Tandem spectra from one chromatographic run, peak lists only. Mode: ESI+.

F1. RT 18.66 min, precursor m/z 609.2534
peakList = [(409.327, 85), (591.272, 100), (593.220, 92)]

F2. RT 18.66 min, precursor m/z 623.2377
peakList = [(203.092, 5), (289.127, 5), (321.137, 4), (545.193, 4), (545.244, 9), (569.321, 5), (573.242, 5), (573.628, 4), (574.318, 4), (587.318, 6), (597.384, 4), (605.237, 32), (606.254, 11), (606.351, 5), (607.247, 5), (623.246, 100)]

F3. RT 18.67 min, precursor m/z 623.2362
peakList = [(227.128, 13), (289.144, 14), (533.092, 15), (545.210, 21), (546.243, 13), (565.307, 15), (573.200, 23), (587.355, 15), (605.244, 100), (605.340, 50), (606.242, 44)]

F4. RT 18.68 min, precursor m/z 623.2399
peakList = [(271.135, 5), (273.122, 5), (289.137, 6), (367.143, 7), (534.663, 5), (545.250, 9), (546.284, 5), (564.233, 6), (573.207, 5), (587.336, 5), (588.350, 5), (604.416, 6), (605.234, 30), (605.359, 12), (606.228, 19), (606.347, 5), (623.247, 100)]

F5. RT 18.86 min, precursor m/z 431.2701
peakList = [(69.068, 13), (97.063, 16), (115.077, 19), (116.081, 8), (161.092, 19), (178.062, 6), (187.076, 7), (189.084, 9), (191.070, 22), (192.077, 9), (201.092, 6), (205.086, 100), (206.093, 10), (219.103, 16), (229.160, 7), (230.157, 8), (243.173, 12), (257.170, 6), (283.133, 8), (299.197, 10), (317.204, 20), (396.238, 7)]

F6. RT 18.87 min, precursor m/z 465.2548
peakList = [(103.052, 12), (131.048, 100), (132.052, 11), (161.098, 2), (191.069, 2), (205.086, 11), (206.086, 3), (219.099, 2), (259.133, 3)]

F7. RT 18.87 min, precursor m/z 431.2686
peakList = [(69.070, 16), (97.063, 16), (115.075, 32), (161.089, 6), (162.104, 6), (165.056, 4), (187.072, 6), (191.070, 8), (205.085, 100), (206.088, 11), (215.107, 5), (217.138, 4), (219.103, 6), (223.112, 5), (229.155, 12), (229.223, 4), (271.194, 5), (283.138, 6), (299.210, 5), (317.207, 9), (337.312, 5), (395.255, 4)]

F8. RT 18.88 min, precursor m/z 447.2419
peakList = [(103.052, 19), (115.076, 4), (131.049, 100), (132.052, 13), (133.055, 3), (205.083, 14), (206.085, 3), (209.071, 3), (219.106, 3), (257.193, 3), (317.206, 4), (328.100, 3), (413.263, 3)]

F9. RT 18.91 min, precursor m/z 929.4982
peakList = [(103.054, 5), (105.038, 2), (131.049, 84), (132.050, 11), (205.084, 4), (243.175, 2), (317.216, 7), (447.250, 100), (448.255, 32), (448.514, 2), (449.259, 5), (450.262, 2), (465.261, 40), (466.263, 19), (467.277, 2), (486.406, 2)]

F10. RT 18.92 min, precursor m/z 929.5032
peakList = [(131.048, 88), (132.051, 6), (317.216, 6), (318.211, 4), (447.250, 100), (448.254, 26), (449.259, 4), (465.262, 45), (466.266, 11), (467.325, 2)]

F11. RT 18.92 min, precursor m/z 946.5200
peakList = [(131.050, 19), (436.333, 5), (447.252, 60), (448.262, 22), (465.262, 100), (466.266, 33), (467.260, 6), (482.281, 25), (483.288, 7), (483.411, 4), (527.334, 5), (633.242, 4), (747.604, 5), (772.400, 4), (773.279, 5)]

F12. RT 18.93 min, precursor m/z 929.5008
peakList = [(131.048, 100), (132.052, 11), (300.273, 2), (317.207, 9), (318.212, 2), (447.250, 100), (448.252, 25), (449.256, 5), (465.266, 41), (466.262, 11)]

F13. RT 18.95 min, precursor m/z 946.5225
peakList = [(131.049, 25), (317.223, 4), (447.251, 59), (448.256, 14), (448.387, 6), (465.265, 100), (465.404, 7), (465.477, 4), (466.260, 37), (467.275, 6), (482.298, 37), (483.297, 10)]

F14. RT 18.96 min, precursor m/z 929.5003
peakList = [(131.048, 66), (132.052, 6), (205.079, 2), (317.214, 10), (447.095, 2), (447.251, 100), (448.257, 30), (465.262, 34), (465.476, 3), (466.267, 12), (467.281, 3)]

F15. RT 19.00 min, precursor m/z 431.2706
peakList = [(107.095, 5), (161.096, 6), (191.066, 23), (192.070, 6), (205.085, 100), (206.090, 14), (215.094, 4), (215.142, 5), (216.144, 5), (219.102, 9), (225.167, 6), (243.172, 5), (261.135, 5), (273.209, 5), (281.185, 5), (283.130, 5), (299.204, 9), (300.207, 5), (317.210, 17), (379.273, 5)]

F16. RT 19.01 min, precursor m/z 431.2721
peakList = [(69.069, 5), (161.097, 17), (187.110, 6), (191.071, 17), (201.093, 5), (205.086, 100), (206.089, 12), (207.115, 7), (215.141, 6), (215.175, 5), (219.095, 8), (229.158, 10), (243.133, 6), (261.142, 5), (299.196, 13), (300.206, 5), (317.208, 10), (318.214, 5), (395.307, 7)]

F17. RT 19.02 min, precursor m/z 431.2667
peakList = [(69.071, 7), (147.048, 3), (147.076, 4), (171.084, 3), (175.107, 3), (187.078, 3), (191.072, 18), (201.086, 5), (205.087, 100), (206.088, 15), (215.135, 5), (219.099, 14), (229.126, 3), (229.158, 6), (230.156, 3), (243.169, 6), (257.187, 6), (271.209, 3), (283.128, 6), (299.198, 13), (317.211, 5), (395.246, 5)]

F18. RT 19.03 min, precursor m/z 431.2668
peakList = [(69.068, 5), (113.059, 2), (161.099, 6), (161.136, 2), (175.112, 2), (187.076, 3), (191.068, 14), (192.068, 3), (205.085, 100), (206.088, 13), (215.102, 4), (215.151, 3), (219.103, 9), (229.160, 4), (232.141, 2), (243.131, 3), (257.186, 4), (299.194, 9), (301.135, 2), (317.213, 5), (318.215, 3), (413.260, 2)]

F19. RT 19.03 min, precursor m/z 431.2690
peakList = [(69.071, 8), (97.061, 3), (161.095, 5), (177.052, 2), (187.075, 3), (189.090, 3), (191.070, 13), (192.072, 3), (201.090, 3), (205.085, 100), (206.090, 15), (215.142, 2), (219.102, 11), (229.155, 7), (243.175, 5), (257.190, 3), (283.134, 3), (299.198, 9), (299.261, 3), (317.213, 5), (318.206, 2), (413.293, 2)]

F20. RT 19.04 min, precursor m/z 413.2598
peakList = [(69.069, 6), (109.066, 6), (109.108, 8), (123.039, 6), (149.127, 7), (159.080, 6), (161.092, 17), (162.102, 7), (175.113, 8), (175.144, 6), (189.098, 8), (191.073, 28), (201.126, 12), (203.100, 6), (205.085, 100), (206.093, 15), (215.104, 6), (215.141, 12), (219.096, 15), (229.157, 9), (244.176, 7), (299.196, 8)]

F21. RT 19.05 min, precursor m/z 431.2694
peakList = [(69.069, 3), (71.084, 3), (161.094, 10), (175.111, 3), (187.071, 5), (189.093, 3), (191.069, 18), (201.084, 2), (205.085, 100), (206.089, 12), (206.134, 4), (215.140, 3), (219.100, 12), (229.120, 3), (229.159, 9), (239.139, 3), (243.172, 6), (257.184, 4), (271.206, 3), (283.131, 3), (299.195, 9), (317.208, 6)]

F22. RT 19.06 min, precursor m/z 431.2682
peakList = [(69.069, 7), (161.094, 12), (189.087, 6), (191.068, 17), (192.068, 3), (201.089, 3), (201.125, 4), (205.087, 100), (206.087, 16), (207.092, 3), (215.145, 4), (219.102, 13), (220.105, 3), (229.159, 8), (243.172, 5), (244.183, 3), (257.190, 4), (261.143, 3), (273.219, 3), (299.200, 10), (300.202, 3), (317.208, 7)]

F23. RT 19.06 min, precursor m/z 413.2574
peakList = [(147.083, 7), (161.094, 11), (162.092, 7), (173.058, 6), (175.110, 9), (187.070, 7), (188.079, 6), (191.074, 13), (191.126, 5), (205.084, 100), (205.218, 10), (206.082, 13), (207.084, 5), (216.164, 5), (219.101, 15), (221.115, 9), (229.184, 6), (243.140, 5), (299.197, 11)]

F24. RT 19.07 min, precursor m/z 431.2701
peakList = [(69.068, 4), (161.096, 6), (175.174, 2), (187.076, 6), (191.072, 17), (192.079, 3), (205.086, 100), (206.090, 16), (207.090, 2), (219.101, 13), (229.151, 9), (243.131, 3), (243.177, 5), (257.190, 3), (271.194, 3), (273.217, 2), (283.130, 3), (299.196, 11), (300.188, 3), (301.193, 3), (317.215, 5), (395.293, 2)]

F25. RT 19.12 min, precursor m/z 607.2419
peakList = [(205.086, 23), (229.163, 21), (235.221, 20), (244.218, 19), (271.202, 32), (299.197, 100), (300.208, 53), (340.203, 22), (551.398, 28), (552.407, 23), (569.450, 19), (579.247, 23)]

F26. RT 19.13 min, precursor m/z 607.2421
peakList = [(149.091, 17), (229.152, 19), (244.173, 14), (274.210, 15), (299.202, 100), (300.207, 27), (313.261, 13), (317.207, 16), (534.413, 13), (547.234, 23), (547.295, 18), (551.408, 22), (552.400, 14), (559.454, 12), (569.431, 21), (570.416, 27), (579.244, 15), (579.316, 40)]

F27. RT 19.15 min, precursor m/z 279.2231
peakList = [(65.036, 4), (67.054, 57), (68.057, 7), (79.054, 15), (79.074, 7), (81.069, 100), (82.070, 6), (83.086, 6), (85.066, 4), (93.071, 11), (95.085, 70), (96.087, 8), (107.089, 7), (108.088, 4), (109.101, 41), (121.101, 4), (123.082, 5), (123.116, 21), (124.117, 6), (137.162, 5), (149.135, 4), (173.141, 4)]

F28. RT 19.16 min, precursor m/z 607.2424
peakList = [(95.106, 9), (205.082, 18), (229.150, 12), (244.147, 9), (257.181, 11), (299.200, 100), (300.213, 19), (301.206, 10), (317.222, 14), (547.226, 31), (551.405, 10), (569.431, 22), (570.415, 20), (579.251, 14), (580.251, 10)]

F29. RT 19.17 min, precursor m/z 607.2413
peakList = [(173.062, 9), (229.160, 19), (243.178, 10), (257.193, 10), (273.229, 10), (299.200, 100), (300.206, 32), (477.225, 10), (547.250, 29), (548.216, 19), (551.399, 11), (569.412, 14), (570.399, 10), (579.252, 14)]

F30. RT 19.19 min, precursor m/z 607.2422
peakList = [(205.086, 33), (216.129, 14), (229.145, 17), (243.166, 15), (257.191, 25), (271.201, 11), (299.197, 100), (300.202, 34), (315.066, 12), (534.399, 13), (547.232, 23), (547.300, 19), (548.256, 18), (551.404, 15), (552.356, 13), (552.410, 15), (569.402, 15), (570.427, 31), (579.261, 29)]

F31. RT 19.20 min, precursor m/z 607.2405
peakList = [(187.069, 13), (188.079, 11), (205.085, 28), (215.149, 10), (229.168, 11), (241.159, 10), (243.168, 20), (257.187, 16), (271.202, 12), (299.200, 100), (300.204, 45), (317.204, 12), (495.261, 11), (547.246, 24), (551.399, 14), (552.471, 12), (569.427, 42), (570.404, 22), (570.540, 14), (579.247, 34), (580.249, 15), (585.753, 11)]

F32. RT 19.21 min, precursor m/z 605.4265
peakList = [(187.064, 4), (189.086, 4), (205.083, 21), (229.161, 14), (243.125, 6), (243.181, 9), (253.213, 6), (257.187, 7), (271.216, 5), (290.186, 4), (299.198, 100), (299.294, 6), (300.210, 11), (317.209, 5), (473.441, 5), (547.240, 8), (551.400, 16), (552.414, 6), (569.418, 20), (570.422, 10), (570.527, 6), (579.257, 6)]

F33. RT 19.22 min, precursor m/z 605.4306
peakList = [(175.105, 4), (189.088, 5), (205.086, 21), (229.149, 8), (230.152, 5), (243.172, 11), (257.191, 11), (271.206, 9), (273.226, 5), (299.199, 100), (300.202, 24), (301.207, 5), (317.218, 6), (318.228, 4), (533.425, 4), (547.243, 13), (551.403, 16), (552.404, 8), (569.420, 18), (569.508, 7), (570.429, 10), (571.442, 4)]

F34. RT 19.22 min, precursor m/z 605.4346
peakList = [(95.077, 5), (205.088, 9), (215.142, 7), (217.190, 6), (229.155, 15), (243.138, 8), (243.179, 17), (257.191, 8), (271.205, 4), (272.210, 4), (299.199, 100), (300.202, 18), (301.218, 7), (317.231, 11), (533.406, 5), (533.553, 5), (551.417, 25), (552.403, 11), (569.421, 28), (570.414, 11), (570.471, 6), (589.353, 5)]

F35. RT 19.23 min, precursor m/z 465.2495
peakList = [(103.053, 7), (131.048, 100), (132.051, 11), (205.086, 11)]

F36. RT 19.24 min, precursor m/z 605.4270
peakList = [(187.073, 9), (201.091, 7), (205.088, 13), (206.094, 5), (215.162, 7), (229.159, 16), (235.201, 5), (243.133, 6), (243.174, 15), (271.225, 6), (273.230, 6), (299.201, 100), (299.295, 8), (300.201, 12), (317.208, 8), (533.404, 6), (534.404, 5), (551.405, 25), (552.411, 11), (569.412, 29), (570.427, 15), (571.473, 6)]

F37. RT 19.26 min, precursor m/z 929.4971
peakList = [(131.048, 60), (132.052, 4), (133.080, 2), (205.085, 5), (317.207, 9), (447.252, 100), (447.467, 2), (448.253, 34), (449.253, 6), (465.264, 64), (465.689, 2), (466.267, 25), (467.272, 8), (570.680, 3)]

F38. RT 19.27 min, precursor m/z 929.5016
peakList = [(131.048, 40), (132.051, 4), (317.212, 8), (447.250, 100), (448.253, 30), (449.256, 5), (449.323, 2), (465.261, 60), (466.270, 19)]

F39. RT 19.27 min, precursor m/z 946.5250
peakList = [(131.048, 13), (132.049, 4), (317.214, 2), (447.253, 62), (448.255, 14), (449.253, 2), (465.264, 100), (466.265, 33), (467.267, 5), (482.293, 4), (636.637, 2), (912.325, 2)]

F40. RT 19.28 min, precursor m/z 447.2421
peakList = [(103.054, 10), (131.048, 100), (132.052, 10)]

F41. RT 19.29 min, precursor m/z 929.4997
peakList = [(131.048, 44), (132.052, 4), (317.214, 6), (447.252, 100), (448.256, 32), (449.259, 4), (465.263, 59), (466.272, 18), (467.271, 2)]

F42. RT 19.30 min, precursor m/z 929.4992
peakList = [(131.048, 42), (132.050, 6), (317.216, 4), (318.207, 2), (447.251, 100), (448.257, 29), (449.264, 4), (465.263, 57), (466.265, 18), (467.264, 3)]

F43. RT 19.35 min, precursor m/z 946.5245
peakList = [(131.050, 12), (317.200, 3), (447.249, 51), (448.248, 20), (449.274, 2), (465.261, 100), (466.264, 32), (467.266, 4), (467.345, 3)]

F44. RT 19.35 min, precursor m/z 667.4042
peakList = [(191.068, 6), (192.067, 5), (205.082, 30), (215.139, 7), (219.101, 5), (259.129, 20), (313.157, 5), (315.195, 100), (316.202, 27), (317.211, 30), (318.210, 10), (333.205, 64), (334.209, 11), (335.218, 15), (336.219, 8), (513.770, 6), (631.432, 6)]

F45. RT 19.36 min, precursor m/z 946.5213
peakList = [(131.049, 13), (447.253, 68), (447.404, 3), (448.258, 19), (449.264, 5), (465.262, 100), (466.264, 30), (467.268, 8)]

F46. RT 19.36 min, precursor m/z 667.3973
peakList = [(191.070, 6), (203.075, 8), (205.084, 20), (206.087, 9), (219.098, 8), (233.119, 6), (259.132, 16), (315.194, 100), (316.200, 36), (317.210, 29), (317.289, 5), (318.210, 6), (319.216, 5), (333.204, 84), (334.206, 10), (335.222, 6), (336.209, 6)]

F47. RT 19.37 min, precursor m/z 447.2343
peakList = [(103.053, 12), (131.048, 100), (132.051, 11)]

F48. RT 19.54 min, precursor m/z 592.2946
peakList = [(105.057, 5), (258.086, 50), (259.094, 7), (276.108, 8), (574.292, 16), (592.302, 100)]

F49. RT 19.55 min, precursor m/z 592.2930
peakList = [(258.095, 33), (259.097, 10), (276.098, 12), (276.156, 5), (313.263, 4), (574.289, 7), (574.376, 5), (592.301, 100)]

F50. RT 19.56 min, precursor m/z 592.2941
peakList = [(258.092, 100), (258.154, 16), (259.085, 18), (276.105, 19), (573.481, 6), (574.295, 8), (575.301, 7)]

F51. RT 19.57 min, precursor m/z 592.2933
peakList = [(95.080, 3), (258.092, 24), (259.110, 3), (263.151, 3), (276.099, 11), (374.173, 3), (520.931, 3), (574.286, 8), (575.300, 4), (592.301, 100)]

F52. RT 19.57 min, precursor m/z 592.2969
peakList = [(205.086, 4), (258.091, 37), (259.108, 7), (276.097, 17), (276.152, 6), (574.303, 8), (575.322, 5), (592.304, 100)]

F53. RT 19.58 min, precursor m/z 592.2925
peakList = [(105.067, 10), (147.054, 9), (205.085, 10), (258.091, 100), (259.092, 23), (276.100, 26), (574.286, 18), (575.293, 10), (575.343, 12)]

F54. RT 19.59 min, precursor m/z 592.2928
peakList = [(117.089, 12), (258.089, 100), (259.093, 21), (276.106, 30), (277.096, 15), (574.291, 36), (574.358, 12)]

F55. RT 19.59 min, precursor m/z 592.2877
peakList = [(258.091, 100), (259.088, 12), (276.098, 38), (335.268, 12)]

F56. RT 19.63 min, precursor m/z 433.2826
peakList = [(81.071, 8), (99.082, 12), (161.101, 10), (179.155, 5), (191.063, 19), (205.085, 100), (205.202, 5), (206.090, 15), (219.100, 9), (229.157, 8), (251.153, 5), (257.187, 7), (261.154, 6), (281.193, 5), (299.199, 11), (317.214, 16), (317.357, 7), (318.228, 7)]

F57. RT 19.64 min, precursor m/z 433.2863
peakList = [(71.088, 6), (81.067, 7), (99.080, 14), (117.096, 5), (177.052, 9), (191.075, 16), (192.066, 6), (201.122, 5), (205.086, 100), (206.087, 14), (219.102, 26), (219.139, 7), (219.195, 4), (243.178, 5), (251.236, 5), (273.216, 4), (299.201, 11), (317.225, 7)]

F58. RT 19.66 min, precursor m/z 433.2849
peakList = [(71.084, 2), (81.070, 16), (99.083, 7), (147.077, 2), (161.095, 6), (187.073, 3), (191.067, 12), (201.094, 2), (205.086, 100), (206.090, 12), (207.099, 3), (219.100, 10), (229.158, 4), (243.136, 4), (243.173, 3), (257.187, 5), (271.207, 3), (299.198, 9), (300.199, 2), (317.211, 8)]

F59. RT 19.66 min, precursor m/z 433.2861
peakList = [(71.085, 4), (81.069, 8), (99.082, 10), (161.094, 9), (177.056, 2), (191.069, 14), (201.092, 2), (205.086, 100), (206.089, 10), (215.137, 2), (219.100, 13), (229.162, 4), (243.167, 4), (257.192, 4), (261.150, 3), (299.197, 12), (300.202, 2), (317.215, 8), (318.213, 4)]

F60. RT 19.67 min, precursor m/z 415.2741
peakList = [(81.067, 20), (130.065, 7), (159.084, 6), (161.091, 18), (173.060, 5), (175.105, 12), (177.059, 9), (187.076, 7), (191.068, 18), (205.085, 100), (206.089, 16), (215.135, 10), (231.142, 7)]

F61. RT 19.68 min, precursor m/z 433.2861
peakList = [(71.085, 3), (81.069, 8), (99.082, 7), (161.096, 7), (187.077, 3), (189.089, 3), (191.069, 7), (205.085, 100), (206.088, 11), (215.137, 3), (219.102, 11), (229.157, 5), (243.168, 4), (273.215, 3), (299.199, 8), (317.210, 8), (318.213, 3)]

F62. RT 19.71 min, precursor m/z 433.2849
peakList = [(71.085, 4), (81.071, 9), (99.079, 8), (161.099, 6), (177.056, 3), (191.070, 9), (192.073, 2), (205.086, 100), (206.087, 12), (215.145, 2), (219.101, 15), (229.161, 6), (243.142, 3), (243.172, 4), (257.192, 4), (281.198, 2), (299.199, 8), (300.224, 2), (317.214, 13), (318.210, 4)]

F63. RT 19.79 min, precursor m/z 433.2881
peakList = [(71.086, 5), (81.067, 3), (99.080, 6), (161.096, 5), (177.056, 3), (187.079, 2), (191.069, 13), (192.086, 2), (201.128, 4), (205.085, 100), (206.089, 15), (219.103, 10), (220.103, 2), (229.154, 4), (243.135, 3), (243.175, 5), (257.186, 3), (273.229, 2), (299.200, 10), (300.197, 3), (317.206, 12), (318.229, 3)]

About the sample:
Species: Eremophila subfloccosa
Instrument: micrOTOF-Q II
Preparation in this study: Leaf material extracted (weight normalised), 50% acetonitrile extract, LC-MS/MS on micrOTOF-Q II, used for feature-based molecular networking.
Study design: Leaf extracts of 291 species and subspecies of the plant tribe Myoporeae, mainly Eremophila, were profiled by untargeted LC-MS/MS to build a molecular network of chemical diversity. Samples are grouped by phylogenetic clade, leaf traits, pollination, distribution and traditional use. Pooled QC samples are included.
This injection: material: leaf extract; setting: eremean; phylogenetic clade: h14
Project: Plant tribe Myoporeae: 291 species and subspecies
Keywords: Eremophila, Scrophulariaceae, Myoporeae, diterpenoid, serrulatane, viscidane
